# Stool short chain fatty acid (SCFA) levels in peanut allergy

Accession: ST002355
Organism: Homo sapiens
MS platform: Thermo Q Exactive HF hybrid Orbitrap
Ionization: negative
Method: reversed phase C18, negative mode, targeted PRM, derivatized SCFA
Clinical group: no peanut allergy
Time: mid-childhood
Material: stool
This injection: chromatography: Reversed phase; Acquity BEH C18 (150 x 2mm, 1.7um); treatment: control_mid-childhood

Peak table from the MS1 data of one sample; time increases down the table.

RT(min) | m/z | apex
4.06 | 211.914 | 1.9e4
4.06 | 158.892 | 1.7e4
4.06 | 334.843 | 1.7e4
4.06 | 200.890 | 1.7e4
4.06 | 325.907 | 1.7e4
4.06 | 353.856 | 1.6e4
4.06 | 323.901 | 1.4e4
4.06 | 312.865 | 1.4e4
4.06 | 174.863 | 1.3e4
4.06 | 218.963 | 1.3e4
4.06 | 328.831 | 1.3e4
4.06 | 221.947 | 1.3e4
4.06 | 186.933 | 1.2e4
4.06 | 162.933 | 1.2e4
4.06 | 465.824 | 1.2e4
4.06 | 219.862 | 1.2e4
4.07 | 198.894 | 2.1e4
4.07 | 410.843 | 2.0e4
4.07 | 165.894 | 1.9e4
4.07 | 277.907 | 1.9e4
4.07 | 325.868 | 1.7e4
4.07 | 276.986 | 1.6e4
4.07 | 344.851 | 1.5e4
4.07 | 200.880 | 1.5e4
4.08 | 383.857 | 1.7e4
4.08 | 186.892 | 1.6e4
4.08 | 322.864 | 1.5e4
4.08 | 457.788 | 1.5e4
4.08 | 236.955 | 1.1e4
4.09 | 408.848 | 2.2e4
4.09 | 324.882 | 2.1e4
4.09 | 153.932 | 1.9e4
4.09 | 261.892 | 1.7e4
4.09 | 367.815 | 1.6e4
4.09 | 223.902 | 1.6e4
4.09 | 244.900 | 1.5e4
4.09 | 274.859 | 1.5e4
4.09 | 313.850 | 1.3e4
4.09 | 150.915 | 1.3e4
4.09 | 451.808 | 1.2e4
4.09 | 330.839 | 1.1e4
4.09 | 374.847 | 1.1e4
4.09 | 177.040 | 9.5e3
4.10 | 423.850 | 2.2e4
4.10 | 252.883 | 1.9e4
4.10 | 398.887 | 1.7e4
4.10 | 301.824 | 1.6e4
4.10 | 316.849 | 1.5e4
4.10 | 335.836 | 1.3e4
4.10 | 398.842 | 1.2e4
4.10 | 268.869 | 1.2e4
4.10 | 354.836 | 1.1e4
4.10 | 177.940 | 1.1e4
4.10 | 161.925 | 1.0e4
4.10 | 447.814 | 9.8e3
4.10 | 420.860 | 2.3e4
4.10 | 390.875 | 2.2e4
4.10 | 325.862 | 1.6e4
4.10 | 359.839 | 1.5e4
4.10 | 447.827 | 1.4e4
4.10 | 482.812 | 1.3e4
4.10 | 389.830 | 1.2e4
4.10 | 384.837 | 1.2e4
4.10 | 254.880 | 1.2e4
4.10 | 159.859 | 1.1e4
4.10 | 484.835 | 9.6e3
4.10 | 419.856 | 8.5e3
4.11 | 157.862 | 1.8e4
4.11 | 266.873 | 1.7e4
4.11 | 233.007 | 1.4e4
4.11 | 369.906 | 1.3e4
4.11 | 387.876 | 1.2e4
4.11 | 425.845 | 1.1e4
4.11 | 195.907 | 1.1e4
4.11 | 172.929 | 1.1e4
4.11 | 451.845 | 1.1e4
4.11 | 259.910 | 9.5e3
4.11 | 199.939 | 8.1e3
4.11 | 204.937 | 1.9e4
4.11 | 339.912 | 1.7e4
4.11 | 213.887 | 1.7e4
4.11 | 296.864 | 1.2e4
4.11 | 156.894 | 2.3e4
4.11 | 190.949 | 1.3e4
4.11 | 234.934 | 1.2e4
4.11 | 316.870 | 1.2e4
4.11 | 163.039 | 9.7e3
4.11 | 479.803 | 7.6e3
4.12 | 359.871 | 2.1e4
4.12 | 455.822 | 1.6e4
4.12 | 276.922 | 1.2e4
4.12 | 320.871 | 1.0e4
4.12 | 437.831 | 9.9e3
4.12 | 314.830 | 9.0e3
4.12 | 315.864 | 1.6e4
4.12 | 183.913 | 1.5e4
4.12 | 303.950 | 9.4e3
4.13 | 207.984 | 2.1e4
4.13 | 235.962 | 1.9e4
4.13 | 353.856 | 1.8e4
4.13 | 225.915 | 1.6e4
4.13 | 283.947 | 1.5e4
4.13 | 299.991 | 1.5e4
4.13 | 157.086 | 9.4e3
4.13 | 201.942 | 9.4e3
4.13 | 169.907 | 9.0e3
4.13 | 192.976 | 8.8e3
4.13 | 229.874 | 2.2e4
4.13 | 273.924 | 2.1e4
4.13 | 257.819 | 1.8e4
4.13 | 295.882 | 1.7e4
4.13 | 150.982 | 1.3e4
4.13 | 321.912 | 1.1e4
4.14 | 247.885 | 1.2e4
4.14 | 186.887 | 1.2e4
4.14 | 233.999 | 1.1e4
4.14 | 346.867 | 9.3e3
4.14 | 353.116 | 8.4e3
4.14 | 161.100 | 1.8e4
4.14 | 291.875 | 1.4e4
4.14 | 187.097 | 1.3e4
4.14 | 237.907 | 1.2e4
4.14 | 437.849 | 9.8e3
4.14 | 220.849 | 9.0e3
4.14 | 226.069 | 6.9e3
4.15 | 297.901 | 2.1e4
4.15 | 207.877 | 2.0e4
4.15 | 188.887 | 2.0e4
4.15 | 302.899 | 1.8e4
4.15 | 344.822 | 1.5e4
4.15 | 359.853 | 1.2e4
4.15 | 298.940 | 9.2e3
4.15 | 318.875 | 1.9e4
4.15 | 286.912 | 1.7e4
4.15 | 237.924 | 1.5e4
4.15 | 360.881 | 8.4e3
4.15 | 255.822 | 1.9e4
4.15 | 223.901 | 1.8e4
4.15 | 321.904 | 1.3e4
4.15 | 421.844 | 1.3e4
4.15 | 258.039 | 1.0e4
4.16 | 427.859 | 1.1e4
4.16 | 231.863 | 1.1e4
4.16 | 196.946 | 2.0e4
4.16 | 321.943 | 1.7e4
4.16 | 263.890 | 1.2e4
4.16 | 369.861 | 1.2e4
4.16 | 211.908 | 1.2e4
4.16 | 343.894 | 9.6e3
4.16 | 231.871 | 8.2e3
4.17 | 337.889 | 2.0e4
4.17 | 333.899 | 1.8e4
4.17 | 410.813 | 1.7e4
4.17 | 207.984 | 1.7e4
4.17 | 418.846 | 1.6e4
4.17 | 162.982 | 1.3e4
4.17 | 218.963 | 1.1e4
4.17 | 254.880 | 1.0e4
4.17 | 244.985 | 9.3e3
4.17 | 306.909 | 9.1e3
4.17 | 271.113 | 9.0e3
4.17 | 392.870 | 8.4e3
4.17 | 150.915 | 7.8e3
4.17 | 319.984 | 2.2e4
4.17 | 333.839 | 2.0e4
4.17 | 246.965 | 1.3e4
4.17 | 231.854 | 1.3e4
4.17 | 429.860 | 1.2e4
4.17 | 319.888 | 1.1e4
4.17 | 240.903 | 1.1e4
4.17 | 287.913 | 9.4e3
4.17 | 341.966 | 9.2e3
4.17 | 280.898 | 8.9e3
4.17 | 320.871 | 8.7e3
4.17 | 336.891 | 7.2e3
4.18 | 353.857 | 2.0e4
4.18 | 159.085 | 9.2e3
4.18 | 353.116 | 7.3e3
4.18 | 199.939 | 1.0e4
4.18 | 351.901 | 1.0e4
4.18 | 261.914 | 9.1e3
4.19 | 345.864 | 1.3e4
4.19 | 267.848 | 1.3e4
4.19 | 464.879 | 8.4e3
4.19 | 172.936 | 7.8e3
4.19 | 370.089 | 1.2e4
4.19 | 200.880 | 1.0e4
4.19 | 184.097 | 7.6e3
4.20 | 199.805 | 2.1e4
4.20 | 223.902 | 1.6e4
4.20 | 377.858 | 1.1e4
4.20 | 156.915 | 8.6e3
4.20 | 212.979 | 8.0e3
4.20 | 247.962 | 7.6e3
4.20 | 179.034 | 7.2e3
4.20 | 301.934 | 1.8e4
4.20 | 372.904 | 1.3e4
4.20 | 303.950 | 1.1e4
4.20 | 277.937 | 7.7e3
4.20 | 200.890 | 6.6e3
4.21 | 291.865 | 2.0e4
4.21 | 237.897 | 1.2e4
4.21 | 411.855 | 1.1e4
4.21 | 169.050 | 8.4e3
4.21 | 177.844 | 6.9e3
4.21 | 255.918 | 7.1e3
4.22 | 240.903 | 8.0e3
4.22 | 230.914 | 7.4e3
4.22 | 176.884 | 7.4e3
4.22 | 161.045 | 6.8e3
4.22 | 203.844 | 1.1e4
4.22 | 382.839 | 9.9e3
4.22 | 152.046 | 8.2e3
4.22 | 248.078 | 7.9e3
4.23 | 182.896 | 1.0e4
4.23 | 393.850 | 7.1e3
4.24 | 312.084 | 1.8e4
4.24 | 277.937 | 9.2e3
4.24 | 343.894 | 9.1e3
4.25 | 161.925 | 9.9e3
4.25 | 354.896 | 9.8e3
4.25 | 319.888 | 8.7e3
4.25 | 174.996 | 7.6e3
4.25 | 255.951 | 7.4e3
4.25 | 240.871 | 7.2e3
4.25 | 335.897 | 8.7e3
4.25 | 185.006 | 8.3e3
4.25 | 191.931 | 8.1e3
4.25 | 341.906 | 7.1e3
4.25 | 392.870 | 6.0e3
4.26 | 403.878 | 1.8e4
4.26 | 377.867 | 1.3e4
4.26 | 388.892 | 1.0e4
4.26 | 341.966 | 1.0e4
4.26 | 231.885 | 7.6e3
4.26 | 210.962 | 6.6e3
4.26 | 160.841 | 5.8e3
4.27 | 223.902 | 1.6e4
4.27 | 196.976 | 9.2e3
4.27 | 226.070 | 8.0e3
4.27 | 362.941 | 7.3e3
4.27 | 320.137 | 1.0e4
4.27 | 226.900 | 9.9e3
4.27 | 298.940 | 8.6e3
4.28 | 173.118 | 9.8e3
4.28 | 222.983 | 8.1e3
4.28 | 262.851 | 8.1e3
4.28 | 186.933 | 7.7e3
4.28 | 255.882 | 7.3e3
4.28 | 180.930 | 7.0e3
4.28 | 455.822 | 6.8e3
4.28 | 227.039 | 6.1e3
4.28 | 231.871 | 1.0e4
4.28 | 342.844 | 7.3e3
4.28 | 320.891 | 7.2e3
4.29 | 235.990 | 2.1e4
4.29 | 171.019 | 1.4e4
4.29 | 191.930 | 9.7e3
4.29 | 406.258 | 8.1e3
4.29 | 228.960 | 6.2e3
4.29 | 383.852 | 7.6e3
4.29 | 267.953 | 6.2e3
4.30 | 261.978 | 7.2e3
4.30 | 254.926 | 6.9e3
4.30 | 166.943 | 6.0e3
4.30 | 177.844 | 8.6e3
4.30 | 248.849 | 7.7e3
4.30 | 159.981 | 7.1e3
4.31 | 291.088 | 8.9e3
4.31 | 250.044 | 8.2e3
4.31 | 353.857 | 1.3e4
4.31 | 363.870 | 1.2e4
4.31 | 220.966 | 9.9e3
4.31 | 169.907 | 6.1e3
4.32 | 332.932 | 9.4e3
4.32 | 285.927 | 5.6e3
4.32 | 184.097 | 9.4e3
4.32 | 320.871 | 8.2e3
4.32 | 190.949 | 7.8e3
4.32 | 218.963 | 6.8e3
4.32 | 200.129 | 6.3e3
4.32 | 283.954 | 8.3e3
4.32 | 172.982 | 7.8e3
4.32 | 242.887 | 7.6e3
4.32 | 226.899 | 7.4e3
4.32 | 170.082 | 5.7e3
4.33 | 411.894 | 1.5e4
4.33 | 237.897 | 1.0e4
4.33 | 161.045 | 8.5e3
4.33 | 341.906 | 7.7e3
4.33 | 212.098 | 7.6e3
4.33 | 369.922 | 7.6e3
4.33 | 392.870 | 6.3e3
4.33 | 184.024 | 5.9e3
4.33 | 235.990 | 2.1e4
4.33 | 207.984 | 1.3e4
4.33 | 181.937 | 1.3e4
4.33 | 244.985 | 9.3e3
4.33 | 307.875 | 8.3e3
4.33 | 437.849 | 7.5e3
4.33 | 169.050 | 7.5e3
4.33 | 405.877 | 7.4e3
4.34 | 399.920 | 2.1e4
4.34 | 281.089 | 1.3e4
4.34 | 215.926 | 6.5e3
4.34 | 181.016 | 6.2e3
4.34 | 174.001 | 6.0e3
4.34 | 227.039 | 5.6e3
4.34 | 252.884 | 1.1e4
4.34 | 194.937 | 9.1e3
4.34 | 189.088 | 8.6e3
4.35 | 265.031 | 1.7e4
4.35 | 171.831 | 7.9e3
4.35 | 421.844 | 7.9e3
4.35 | 247.885 | 7.4e3
4.35 | 336.082 | 6.5e3
4.35 | 152.046 | 6.4e3
4.35 | 433.871 | 1.7e4
4.35 | 216.919 | 1.0e4
4.35 | 370.887 | 8.6e3
4.35 | 430.863 | 7.6e3
4.35 | 281.914 | 7.0e3
4.35 | 300.919 | 7.0e3
4.35 | 240.903 | 6.7e3
4.35 | 367.815 | 5.6e3
4.36 | 177.940 | 7.3e3
4.36 | 382.839 | 7.0e3
4.36 | 171.027 | 1.4e4
4.36 | 223.902 | 1.4e4
4.36 | 157.086 | 9.8e3
4.36 | 222.906 | 7.2e3
4.36 | 230.914 | 5.2e3
4.36 | 237.897 | 8.7e3
4.36 | 244.900 | 8.0e3
4.36 | 161.925 | 6.0e3
4.37 | 400.910 | 7.9e3
4.37 | 255.918 | 7.4e3
4.37 | 177.040 | 7.1e3
4.37 | 176.922 | 6.6e3
4.37 | 150.946 | 5.6e3
4.38 | 156.924 | 1.3e4
4.38 | 283.929 | 1.2e4
4.38 | 369.922 | 9.5e3
4.38 | 276.986 | 7.7e3
4.38 | 354.896 | 7.4e3
4.38 | 343.894 | 7.2e3
4.38 | 242.887 | 6.7e3
4.38 | 345.902 | 6.3e3
4.38 | 464.879 | 6.1e3
4.38 | 175.941 | 5.8e3
4.38 | 353.856 | 1.2e4
4.38 | 216.937 | 9.3e3
4.38 | 175.968 | 7.4e3
4.38 | 174.001 | 6.4e3
4.38 | 286.970 | 6.3e3
4.38 | 227.039 | 5.9e3
4.38 | 169.833 | 1.6e4
4.38 | 172.936 | 9.9e3
4.38 | 163.039 | 9.5e3
4.38 | 267.046 | 9.0e3
4.38 | 308.050 | 7.5e3
4.38 | 178.815 | 6.0e3
4.38 | 200.092 | 5.4e3
4.39 | 169.050 | 8.2e3
4.39 | 191.928 | 7.9e3
4.39 | 355.894 | 6.9e3
4.39 | 336.891 | 6.7e3
4.39 | 209.929 | 6.1e3
4.39 | 239.897 | 5.4e3
4.39 | 167.836 | 2.0e4
4.39 | 245.853 | 1.6e4
4.39 | 353.857 | 1.2e4
4.39 | 247.850 | 1.1e4
4.39 | 216.013 | 8.4e3
4.39 | 179.034 | 7.0e3
4.39 | 200.880 | 6.7e3
4.39 | 383.852 | 5.7e3
4.39 | 299.841 | 5.3e3
4.40 | 198.046 | 7.8e3
4.40 | 192.890 | 7.3e3
4.40 | 170.833 | 5.6e3
4.40 | 328.895 | 5.8e3
4.40 | 184.097 | 5.8e3
4.41 | 231.871 | 7.7e3
4.41 | 226.898 | 7.5e3
4.41 | 171.831 | 6.2e3
4.41 | 159.964 | 6.2e3
4.42 | 218.982 | 1.7e4
4.42 | 207.985 | 1.0e4
4.42 | 372.903 | 9.4e3
4.42 | 210.962 | 7.4e3
4.42 | 250.044 | 7.0e3
4.42 | 303.950 | 6.7e3
4.42 | 208.973 | 6.0e3
4.42 | 322.864 | 6.0e3
4.42 | 183.027 | 1.6e4
4.42 | 226.900 | 9.8e3
4.42 | 226.070 | 7.9e3
4.43 | 247.885 | 6.6e3
4.43 | 157.872 | 6.5e3
